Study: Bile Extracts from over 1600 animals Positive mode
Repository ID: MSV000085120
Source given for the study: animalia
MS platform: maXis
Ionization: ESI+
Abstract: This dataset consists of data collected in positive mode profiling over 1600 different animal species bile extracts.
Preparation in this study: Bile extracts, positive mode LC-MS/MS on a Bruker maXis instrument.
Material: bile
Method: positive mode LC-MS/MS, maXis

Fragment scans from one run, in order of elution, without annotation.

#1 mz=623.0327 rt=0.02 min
No.       质荷比       相对强度
1         269.9368  45
2         287.9453  51
3         289.9436  74
4         291.9394  48
5         329.9586  53
6         331.9546  128
7         351.9626  97
8         353.9551  52
9         393.9712  236
10        395.9647  45
11        413.9773  145
12        415.9743  157
13        455.9878  199
14        457.9789  70
15        475.9949  224
16        477.9905  398
17        478.9807  50
18        540.0067  1000
19        541.0065  123
20        558.0150  324
21        559.0267  55
22        623.0317  918

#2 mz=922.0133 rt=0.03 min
No.       质荷比       相对强度
1         182.0466  45
2         544.2096  39
3         643.9647  50
4         789.9641  54
5         922.0200  1000

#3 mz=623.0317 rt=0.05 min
No.       质荷比       相对强度
1         125.9915  48
2         289.9454  71
3         290.9272  65
4         291.9355  46
5         331.9527  141
6         333.9496  62
7         351.9605  89
8         352.9439  47
9         353.9546  46
10        373.9609  51
11        393.9722  243
12        413.9775  149
13        415.9716  143
14        455.9896  241
15        457.9835  82
16        475.9917  243
17        477.9886  417
18        540.0063  1000
19        541.0066  127
20        558.0171  354
21        559.0214  52
22        623.0323  961

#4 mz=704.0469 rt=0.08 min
No.       质荷比       相对强度
1         369.4457  53
2         373.9481  61
3         539.9879  56
4         541.9977  53
5         582.0139  61
6         601.9821  69
7         602.0278  177
8         603.0128  71
9         644.0143  1000
10        645.0167  200
11        645.9006  65
12        646.0057  60
13        697.9998  53

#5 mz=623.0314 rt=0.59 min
No.       质荷比       相对强度
1         269.9433  46
2         287.9408  50
3         289.9452  87
4         290.9270  61
5         331.9535  150
6         333.9530  45
7         351.9617  104
8         353.9579  57
9         373.9570  47
10        393.9698  227
11        413.9762  174
12        415.9731  160
13        455.9842  225
14        457.9843  63
15        475.9962  246
16        477.9904  368
17        478.9746  55
18        540.0065  1000
19        541.0084  153
20        558.0168  310
21        559.0280  49
22        623.0311  882

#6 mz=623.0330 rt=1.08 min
No.       质荷比       相对强度
1         287.9525  64
2         289.9483  62
3         290.9293  43
4         291.9350  41
5         331.9536  101
6         349.9662  37
7         351.9609  86
8         373.9593  45
9         393.9685  189
10        395.9662  43
11        411.9834  40
12        413.9774  151
13        415.9738  112
14        455.9883  210
15        457.9849  68
16        475.9963  210
17        477.9908  383
18        478.9890  43
19        540.0059  1000
20        541.0076  137
21        558.0189  338
22        623.0316  908

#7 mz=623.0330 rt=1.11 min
No.       质荷比       相对强度
1         245.9365  45
2         287.9496  48
3         289.9456  85
4         309.9536  42
5         329.9607  57
6         331.9518  145
7         351.9625  93
8         353.9555  52
9         391.9778  49
10        393.9688  202
11        395.9673  52
12        413.9786  148
13        415.9704  116
14        455.9878  206
15        457.9780  63
16        475.9949  235
17        477.9898  405
18        540.0047  1000
19        541.0115  130
20        558.0149  297
21        559.0180  44
22        623.0320  965

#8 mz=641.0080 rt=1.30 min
No.       质荷比       相对强度
1         317.2050  101
2         321.0001  96
3         463.0734  90
4         538.0004  160
5         582.0230  267
6         601.9001  92
7         602.0059  1000
8         602.9812  155
9         603.0272  166
10        626.0084  128
11        637.9821  90

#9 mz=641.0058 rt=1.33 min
No.       质荷比       相对强度
1         477.9966  84
2         517.9867  102
3         540.0048  92
4         581.9857  104
5         582.0363  104
6         583.0148  70
7         583.8953  121
8         602.0236  1000
9         603.0219  123
10        620.0032  80
11        622.0286  232

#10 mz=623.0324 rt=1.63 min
No.       质荷比       相对强度
1         125.9936  40
2         287.9499  56
3         289.9452  86
4         291.9386  49
5         331.9551  108
6         351.9622  93
7         353.9565  57
8         373.9586  46
9         391.9745  40
10        393.9722  272
11        395.9685  46
12        413.9771  150
13        415.9742  120
14        455.9862  196
15        457.9814  66
16        475.9908  247
17        477.9897  371
18        478.9871  57
19        540.0068  1000
20        541.0116  136
21        558.0172  362
22        623.0312  866

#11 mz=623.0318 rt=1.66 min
No.       质荷比       相对强度
1         269.9386  47
2         287.9478  47
3         289.9441  91
4         291.9419  48
5         311.9465  44
6         331.9520  124
7         333.9495  49
8         351.9615  85
9         353.9550  57
10        393.9706  245
11        413.9773  122
12        415.9687  131
13        455.9883  207
14        457.9819  65
15        475.9912  240
16        477.9890  429
17        478.9876  61
18        540.0052  1000
19        541.0107  120
20        558.0160  329
21        559.0159  43
22        623.0316  907

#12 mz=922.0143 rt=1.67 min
No.       质荷比       相对强度
1         197.0171  40
2         237.1078  49
3         301.1081  53
4         302.9670  41
5         433.9241  37
6         622.0117  100
7         644.0082  48
8         753.1038  41
9         922.0117  1000

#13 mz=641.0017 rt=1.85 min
No.       质荷比       相对强度
1         313.1985  62
2         477.9910  80
3         518.0245  67
4         537.9889  77
5         582.0160  110
6         601.9119  160
7         602.0317  1000
8         603.0338  254
9         621.9876  98
10        622.0535  92
11        623.0112  82
12        633.0135  67

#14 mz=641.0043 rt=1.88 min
No.       质荷比       相对强度
1         261.0078  48
2         393.9774  46
3         455.9861  56
4         518.0119  48
5         519.9980  87
6         539.9893  42
7         581.9722  61
8         582.0168  59
9         583.0270  51
10        601.8936  46
11        601.9468  129
12        602.0263  1000
13        603.0267  202
14        622.0413  126
15        633.0191  48

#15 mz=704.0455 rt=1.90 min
No.       质荷比       相对强度
1         179.0424  62
2         380.0365  61
3         401.4414  57
4         445.8061  54
5         456.0059  66
6         493.8385  55
7         540.0033  91
8         582.0109  76
9         602.0281  463
10        622.0312  100
11        644.0161  1000
12        645.0064  174
13        646.0323  69
14        665.9275  60

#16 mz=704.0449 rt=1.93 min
No.       质荷比       相对强度
1         178.9939  42
2         455.9824  58
3         477.9998  56
4         517.9937  46
5         524.1364  51
6         562.0239  45
7         582.0042  44
8         601.9448  45
9         602.0244  255
10        603.0334  47
11        613.2044  42
12        622.9675  44
13        643.8832  80
14        644.0106  1000
15        645.0200  148
16        685.9557  54

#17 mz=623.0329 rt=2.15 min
No.       质荷比       相对强度
1         125.9929  43
2         248.9807  41
3         269.9386  49
4         287.9507  46
5         289.9437  63
6         331.9543  124
7         351.9634  67
8         353.9560  65
9         391.9742  43
10        393.9716  256
11        395.9652  54
12        413.9761  164
13        415.9739  125
14        455.9861  192
15        457.9871  69
16        475.9926  227
17        477.9876  346
18        478.9855  46
19        540.0062  1000
20        541.0072  98
21        558.0186  305
22        623.0333  932

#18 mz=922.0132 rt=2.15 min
No.       质荷比       相对强度
1         622.0298  38
2         637.2134  32
3         922.0084  1000

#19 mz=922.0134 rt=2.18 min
No.       质荷比       相对强度
1         312.9840  42
2         582.5844  40
3         622.0427  56
4         790.0194  43
5         922.0034  1000

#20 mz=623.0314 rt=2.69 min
No.       质荷比       相对强度
1         125.9920  49
2         269.9385  60
3         289.9459  85
4         290.9290  48
5         291.9403  52
6         329.9588  50
7         331.9554  127
8         351.9597  85
9         353.9499  54
10        373.9653  62
11        393.9723  270
12        395.9679  50
13        413.9782  177
14        415.9742  160
15        455.9878  242
16        457.9828  85
17        475.9956  231
18        477.9895  439
19        540.0071  1000
20        541.0091  133
21        558.0162  346
22        623.0319  967

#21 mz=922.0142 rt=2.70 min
No.       质荷比       相对强度
1         262.8860  34
2         300.0680  34
3         301.0676  482
4         302.0392  70
5         302.0771  61
6         341.9439  34
7         482.2526  40
8         593.1895  37
9         644.0294  41
10        922.0061  1000

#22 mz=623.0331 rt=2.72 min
No.       质荷比       相对强度
1         125.9944  48
2         269.9386  44
3         287.9472  42
4         289.9482  68
5         290.9296  56
6         311.9466  47
7         331.9551  154
8         333.9479  53
9         351.9597  106
10        353.9546  57
11        373.9662  51
12        393.9695  245
13        413.9776  163
14        415.9736  166
15        455.9862  224
16        457.9815  79
17        475.9933  282
18        477.9878  419
19        540.0067  1000
20        541.0060  125
21        558.0163  330
22        623.0324  909

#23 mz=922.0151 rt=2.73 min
No.       质荷比       相对强度
1         228.0183  39
2         301.0656  156
3         302.0687  88
4         332.9602  38
5         388.1165  45
6         565.9152  39
7         789.9800  53
8         922.0189  1000

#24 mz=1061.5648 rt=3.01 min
No.       质荷比       相对强度
1         208.0626  436
2         209.0696  138
3         335.2358  180
4         336.2162  116
5         353.2278  107
6         387.2433  109
7         458.2435  313
8         460.2502  294
9         476.2454  183
10        478.2675  1000
11        479.2586  348
12        494.2416  270
13        496.2730  634
14        497.2770  230
15        510.2379  172
16        511.2500  186
17        512.2684  441
18        514.2742  121
19        518.2425  120
20        528.2510  154
21        530.2793  187
22        534.2545  117

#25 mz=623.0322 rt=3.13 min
No.       质荷比       相对强度
1         269.9381  42
2         287.9489  53
3         289.9432  70
4         291.9397  48
5         329.9589  46
6         331.9539  128
7         351.9601  112
8         353.9559  73
9         373.9606  53
10        393.9699  213
11        395.9673  49
12        413.9785  159
13        415.9722  145
14        455.9882  199
15        457.9821  71
16        475.9949  219
17        477.9905  420
18        478.9862  54
19        540.0063  1000
20        541.0103  108
21        558.0176  364
22        623.0319  930

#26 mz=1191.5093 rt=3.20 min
No.       质荷比       相对强度
1         337.2548  60
2         462.2666  1000
3         463.2703  304
4         464.2722  91
5         478.2619  57
6         480.2715  196
7         481.2784  79
8         482.2722  41
9         496.2732  115
10        497.2491  32
11        498.2840  85
12        514.2823  63
13        560.2336  209
14        561.2415  102
15        562.2388  40
16        578.2430  146
17        579.2530  57
18        594.2438  144
19        595.1993  31
20        595.2548  32
21        596.2551  33

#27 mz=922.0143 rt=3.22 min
No.       质荷比       相对强度
1         203.1100  29
2         211.1454  34
3         301.1545  29
4         322.1287  30
5         460.2494  47
6         462.2645  115
7         482.1871  29
8         518.2714  32
9         524.1998  30
10        536.2634  38
11        635.2643  30
12        865.3885  29
13        922.0209  1000

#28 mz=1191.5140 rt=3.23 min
No.       质荷比       相对强度
1         126.0270  63
2         337.2572  97
3         462.2599  1000
4         463.2691  259
5         478.2608  159
6         480.1567  70
7         480.2728  306
8         481.2850  118
9         496.2704  223
10        497.2715  111
11        498.2831  127
12        514.2763  84
13        560.2372  335
14        560.2823  63
15        576.2294  103
16        578.2180  95
17        578.2560  98
18        594.2418  200
19        595.2297  59
20        596.2581  91
21        597.2250  59
22        597.2587  64

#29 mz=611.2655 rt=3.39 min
No.       质荷比       相对强度
1         411.2198  395
2         412.2219  100
3         429.2301  211
4         430.2270  74
5         447.2428  191
6         465.2503  86
7         491.1797  100
8         509.1873  102
9         516.1978  81
10        527.2026  177
11        534.2219  72
12        545.2046  102
13        552.2276  172
14        568.2205  146
15        570.2391  644
16        571.2429  219
17        572.2428  87
18        586.2371  239
19        587.2382  113
20        588.2502  1000
21        589.2521  230
22        590.2470  116

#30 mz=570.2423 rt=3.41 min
No.       质荷比       相对强度
1         395.2261  204
2         411.2267  802
3         412.2207  299
4         429.2364  615
5         430.2372  223
6         498.1928  223
7         500.1992  226
8         500.2287  273
9         509.2042  194
10        516.2089  453
11        518.2163  352
12        518.2473  290
13        532.1960  220
14        534.2191  795
15        535.2291  241
16        536.2431  582
17        550.2171  348
18        552.2286  717
19        553.2303  268
20        554.2410  351
21        568.2255  506
22        570.2394  1000

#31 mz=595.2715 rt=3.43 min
No.       质荷比       相对强度
1         126.0236  57
2         208.0669  46
3         335.2365  58
4         500.2157  87
5         516.2107  45
6         518.2241  247
7         519.2320  100
8         534.2233  68
9         536.2352  715
10        537.2408  206
11        538.2390  82
12        552.2274  73
13        554.2452  808
14        555.2502  253
15        556.2460  78
16        570.2383  67
17        571.2458  34
18        572.2552  1000
19        573.2579  323
20        574.2579  107
21        577.2674  48
22        595.2746  46

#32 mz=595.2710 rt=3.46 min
No.       质荷比       相对强度
1         126.0232  381
2         208.0633  243
3         227.1441  147
4         317.2266  107
5         335.2351  416
6         336.2358  109
7         353.2459  192
8         460.2520  150
9         478.2605  103
10        500.2173  147
11        518.2288  373
12        536.2365  762
13        537.2404  280
14        538.2427  99
15        552.2338  165
16        554.2454  747
17        555.2515  209
18        556.2487  102
19        570.2400  273
20        572.2542  1000
21        573.2609  297
22        574.2582  98

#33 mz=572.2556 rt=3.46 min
No.       质荷比       相对强度
1         126.0205  154
2         145.1061  102
3         412.2301  94
4         500.2154  109
5         516.2150  313
6         517.2144  141
7         518.2338  220
8         519.2297  103
9         520.2409  114
10        520.2605  111
11        534.2242  427
12        535.2229  118
13        536.2412  430
14        537.2485  118
15        552.2354  601
16        553.2274  151
17        554.2468  320
18        555.2527  196
19        569.2234  161
20        570.1447  110
21        570.2384  1000
22        572.2596  439

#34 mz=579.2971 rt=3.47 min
No.       质荷比       相对强度
1         443.2129  203
2         484.2372  239
3         500.2244  164
4         502.2112  182
5         502.2450  414
6         503.2384  213
7         504.2441  158
8         518.2281  197
9         520.2604  610
10        521.2664  251
11        534.2239  174
12        536.2487  1000
13        537.2544  455
14        538.2626  497
15        539.2584  194
16        541.1814  221
17        552.2354  274
18        554.2654  641
19        555.2634  366
20        556.2593  313
21        570.2420  484
22        573.2627  222

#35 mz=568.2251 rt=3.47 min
No.       质荷比       相对强度
1         355.2612  172
2         393.2122  202
3         411.2214  933
4         412.2239  287
5         427.2187  244
6         429.2254  521
7         430.2396  196
8         445.2247  743
9         446.2327  173
10        447.2396  423
11        491.1796  222
12        509.1944  254
13        516.2029  282
14        518.2282  165
15        527.2004  201
16        532.2141  160
17        534.2180  563
18        545.2170  177
19        550.2243  304
20        552.2285  1000
21        553.2288  264
22        568.2258  618

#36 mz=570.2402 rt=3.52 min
No.       质荷比       相对强度
1         242.0054  50
2         472.1837  46
3         490.1984  93
4         498.1962  185
5         499.1978  54
6         500.2206  78
7         504.2071  43
8         508.2074  45
9         514.1750  58
10        516.2051  329
11        517.2145  92
12        518.2315  101
13        534.2189  581
14        535.2179  210
15        536.2360  135
16        550.2089  50
17        552.2284  1000
18        553.2339  260
19        554.2385  178
20        568.1699  47
21        568.2302  55
22        570.2415  479

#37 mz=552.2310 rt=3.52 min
No.       质荷比       相对强度
1         253.1970  19
2         482.2282  20
3         490.1925  79
4         491.1909  24
5         498.1964  76
6         499.1935  22
7         500.2350  37
8         504.2067  36
9         505.1674  21
10        508.2014  29
11        516.2100  172
12        517.2075  67
13        518.2385  80
14        519.2507  22
15        520.2403  19
16        534.2197  604
17        534.7162  30
18        535.2238  185
19        536.2382  144
20        537.2457  43
21        538.2415  20
22        552.2288  1000

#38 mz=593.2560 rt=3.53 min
No.       质荷比       相对强度
1         490.1928  121
2         504.2119  45
3         508.2029  33
4         516.2090  86
5         534.2193  543
6         535.2225  167
7         536.2321  121
8         537.2322  34
9         552.2297  1000
10        553.2337  326
11        554.2339  162
12        570.2407  123
13        571.2460  49
14        572.2546  129
15        575.2462  41

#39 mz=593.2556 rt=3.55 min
No.       质荷比       相对强度
1         126.0227  40
2         208.0643  158
3         337.2523  84
4         462.2591  48
5         490.1965  107
6         491.1984  39
7         498.2003  56
8         504.2080  39
9         516.2096  121
10        518.2278  58
11        534.2215  510
12        535.2235  159
13        536.2347  279
14        537.2401  61
15        552.2296  1000
16        553.2323  292
17        554.2407  298
18        555.2465  53
19        570.2402  495
20        571.2443  147
21        572.2540  421
22        573.2532  88

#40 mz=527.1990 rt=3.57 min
No.       质荷比       相对强度
1         126.0222  193
2         159.1197  148
3         197.1344  120
4         208.0645  271
5         211.1589  122
6         225.1444  145
7         227.1473  124
8         351.2242  188
9         355.2647  260
10        369.2462  133
11        393.2035  261
12        411.2167  1000
13        412.2219  260
14        429.2346  676
15        447.1931  129
16        447.2428  644
17        448.2202  129
18        448.2493  146
19        465.2441  132
20        476.2494  134
21        498.2001  137
22        527.2027  232

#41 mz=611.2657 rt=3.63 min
No.       质荷比       相对强度
1         516.2027  30
2         534.2186  115
3         535.2226  40
4         552.2316  279
5         553.2319  83
6         554.2344  30
7         570.2390  670
8         571.2438  205
9         572.2382  69
10        586.2341  54
11        588.2505  1000
12        589.2546  291
13        590.2527  113
14        606.2621  57
15        611.2647  62

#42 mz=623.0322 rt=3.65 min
No.       质荷比       相对强度
1         269.9388  42
2         287.9487  46
3         289.9454  64
4         290.9276  43
5         291.9416  47
6         331.9552  128
7         333.9513  39
8         351.9599  85
9         393.9701  236
10        395.9664  43
11        413.9774  146
12        415.9748  130
13        455.9871  216
14        457.9836  70
15        475.9917  220
16        477.9897  401
17        478.9864  47
18        540.0057  1000
19        541.0093  115
20        558.0181  362
21        559.0203  46
22        623.0324  976

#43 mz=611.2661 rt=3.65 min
No.       质荷比       相对强度
1         242.0002  53
2         534.2162  186
3         535.2106  42
4         552.2323  300
5         553.2297  93
6         554.2310  53
7         568.2249  61
8         570.2397  626
9         571.2442  207
10        572.2454  62
11        586.2334  127
12        587.2343  50
13        588.2499  1000
14        589.2554  332
15        590.2469  101
16        606.2582  99
17        611.2739  78

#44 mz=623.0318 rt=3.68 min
No.       质荷比       相对强度
1         287.9472  42
2         289.9429  57
3         290.9281  39
4         329.9560  50
5         331.9539  115
6         351.9600  93
7         353.9532  45
8         393.9700  235
9         395.9652  38
10        413.9764  134
11        415.9719  132
12        416.9608  39
13        455.9879  184
14        457.9811  64
15        475.9943  225
16        477.9898  399
17        478.9886  47
18        540.0066  1000
19        541.0073  105
20        558.0176  304
21        559.0240  49
22        623.0310  925

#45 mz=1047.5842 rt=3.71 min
No.       质荷比       相对强度
1         253.1957  55
2         255.2113  321
3         256.2152  63
4         335.2361  226
5         336.2413  65
6         460.2508  597
7         461.2541  168
8         462.2620  138
9         463.2658  37
10        478.2613  610
11        479.2646  184
12        480.2684  97
13        496.2716  717
14        497.2749  212
15        498.2759  86
16        514.2816  768
17        515.2859  233
18        516.2852  85
19        532.2927  1000
20        533.2968  290
21        534.2935  93
22        1045.5748 37

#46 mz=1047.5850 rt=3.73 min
No.       质荷比       相对强度
1         253.1958  118
2         255.2106  645
3         256.2144  130
4         273.2214  48
5         335.2360  96
6         460.2508  220
7         461.2534  72
8         462.2653  245
9         463.2701  74
10        478.2610  530
11        479.2642  159
12        480.2732  153
13        496.2718  286
14        497.2766  82
15        498.2844  107
16        514.2818  498
17        515.2855  141
18        516.2880  79
19        532.2924  1000
20        533.2952  304
21        534.2935  91
22        1047.5864 39

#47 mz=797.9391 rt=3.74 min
No.       质荷比       相对强度
1         253.1926  201
2         255.2116  833
3         256.2144  185
4         271.2036  93
5         337.2464  153
6         460.2504  205
7         462.2627  1000
8         463.2688  341
9         464.2616  121
10        478.2629  368
11        479.2585  110
12        480.2719  415
13        481.2845  103
14        496.2761  88
15        498.2815  173
16        499.2950  94
17        514.2847  292
18        532.2945  504
19        533.2958  164
20        538.2739  88
21        539.2808  89
22        554.2755  157

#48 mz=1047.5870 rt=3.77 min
No.       质荷比       相对强度
1         255.2107  340
2         335.2358  90
3         337.2529  134
4         460.2511  208
5         461.2584  78
6         462.2658  1000
7         463.2675  316
8         464.2676  95
9         478.2614  350
10        479.2607  92
11        480.2762  455
12        481.2787  144
13        496.2710  205
14        498.2867  368
15        499.2916  108
16        514.2823  348
17        515.2848  80
18        516.2968  167
19        532.2922  525
20        533.2942  164
21        538.2782  249
22        539.2850  105

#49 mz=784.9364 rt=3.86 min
No.       质荷比       相对强度
1         208.0641  153
2         255.2077  121
3         337.2520  239
4         338.2572  53
5         413.2627  72
6         462.2665  1000
7         463.2703  332
8         464.2724  99
9         478.2585  48
10        480.2767  260
11        481.2831  67
12        498.2883  263
13        499.2924  74
14        502.2611  75
15        516.2935  344
16        517.3043  103
17        520.2675  174
18        521.2736  69
19        532.2930  66
20        538.2806  954
21        539.2827  265
22        540.2764  90

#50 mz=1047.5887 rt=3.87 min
No.       质荷比       相对强度
1         208.0641  165
2         255.2116  167
3         337.2534  177
4         460.2515  194
5         462.2658  1000
6         463.2700  337
7         464.2694  97
8         478.2586  220
9         480.2762  292
10        481.2763  77
11        496.2732  143
12        498.2860  316
13        499.2905  120
14        514.2774  190
15        516.2962  389
16        517.2958  110
17        520.2679  89
18        532.2943  342
19        533.2954  123
20        538.2810  393
21        539.2867  197
22        540.2864  103

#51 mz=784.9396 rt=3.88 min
No.       质荷比       相对强度
1         148.0053  67
2         208.0647  172
3         255.2105  99
4         337.2532  253
5         338.2599  55
6         413.2703  74
7         431.2766  68
8         462.2675  1000
9         463.2701  306
10        464.2678  72
11        480.2765  198
12        481.2826  78
13        498.2887  240
14        499.2893  68
15        502.2598  57
16        516.2957  321
17        517.3001  96
18        520.2740  191
19        532.2961  48
20        538.2791  825
21        539.2819  237
22        540.2803  70

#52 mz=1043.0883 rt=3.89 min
No.       质荷比       相对强度
1         337.2506  50
2         462.2666  494
3         463.2692  140
4         478.2562  56
5         480.2735  276
6         481.2804  83
7         498.2870  400
8         499.2948  135
9         500.2855  43
10        514.2824  95
11        516.2982  993
12        517.3023  304
13        518.2996  129
14        520.2725  57
15        532.2925  295
16        533.2957  53
17        538.2799  1000
18        539.2859  287
19        540.2734  87
20        1031.5934 235
21        1032.5969 161
22        1033.5944 70

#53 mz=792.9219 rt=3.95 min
No.       质荷比       相对强度
1         208.0641  293
2         337.2510  273
3         338.2481  65
4         462.1612  51
5         462.2634  1000
6         463.2629  279
7         464.2705  129
8         480.2810  214
9         481.2836  87
10        498.2922  189
11        499.2570  45
12        499.2945  67
13        500.2086  134
14        501.2038  40
15        516.2959  214
16        517.2980  66
17        518.2233  83
18        518.3009  38
19        536.2422  48
20        538.2717  74
21        554.2472  41

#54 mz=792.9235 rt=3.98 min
No.       质荷比       相对强度
1         208.0631  232
2         319.2448  48
3         337.2525  302
4         338.2545  86
5         462.2669  1000
6         463.2730  312
7         464.2664  119
8         480.2780  271
9         481.2729  72
10        498.2847  247
11        499.2966  89
12        500.2077  166
13        501.2269  43
14        502.2166  32
15        516.2969  196
16        517.3019  50
17        518.2245  64
18        536.2444  53
19        538.2822  62
20        539.2726  30
21        560.2651  34
22        561.2783  32

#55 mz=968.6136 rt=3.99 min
No.       质荷比       相对强度
1         208.0643  170
2         337.2502  238
3         338.2521  65
4         399.2881  42
5         462.2663  1000
6         463.2674  274
7         464.2701  81
8         480.2782  327
9         481.2789  82
10        482.2839  31
11        498.2885  245
12        499.2916  72
13        516.2971  166
14        517.3074  57

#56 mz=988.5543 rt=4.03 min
No.       质荷比       相对强度
1         208.0637  159
2         337.2513  249
3         338.2527  72
4         462.2654  1000
5         463.2702  312
6         464.2714  102
7         480.2794  311
8         481.2752  68
9         498.2882  215
10        499.2847  65
11        516.3004  179
12        517.3007  54

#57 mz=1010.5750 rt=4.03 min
No.       质荷比       相对强度
1         337.2495  52
2         338.2566  33
3         462.2661  635
4         463.2696  191
5         464.2627  51
6         480.2776  384
7         481.2776  105
8         482.2807  44
9         498.2884  554
10        499.2900  179
11        500.2940  66
12        516.2982  1000
13        517.2338  46
14        517.3027  366
15        518.3005  123

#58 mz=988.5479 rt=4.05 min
No.       质荷比       相对强度
1         208.0644  207
2         337.2491  292
3         338.2487  62
4         462.2650  1000
5         463.2708  299
6         464.2691  89
7         480.2795  225
8         481.2799  58
9         498.2875  187
10        499.2895  43
11        516.2960  187
12        517.3036  52

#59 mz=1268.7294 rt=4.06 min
No.       质荷比       相对强度
1         462.2650  227
2         463.2776  85
3         480.2776  146
4         481.2816  33
5         498.2907  395
6         499.2963  75
7         500.2748  47
8         516.2994  1000
9         517.2999  358
10        518.2946  132
11        519.2941  32
12        1031.4109 31
13        1031.5997 557
14        1032.4353 33
15        1032.5997 309
16        1033.5989 208
17        1034.6073 55

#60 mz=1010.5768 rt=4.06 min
No.       质荷比       相对强度
1         208.0617  41
2         337.2548  69
3         462.2672  615
4         463.2724  229
5         464.2682  55
6         480.2794  350
7         481.2852  101
8         482.2843  45
9         498.2906  602
10        499.2882  147
11        500.2839  50
12        516.2984  1000
13        517.3040  336
14        518.3036  104
15        519.2905  34
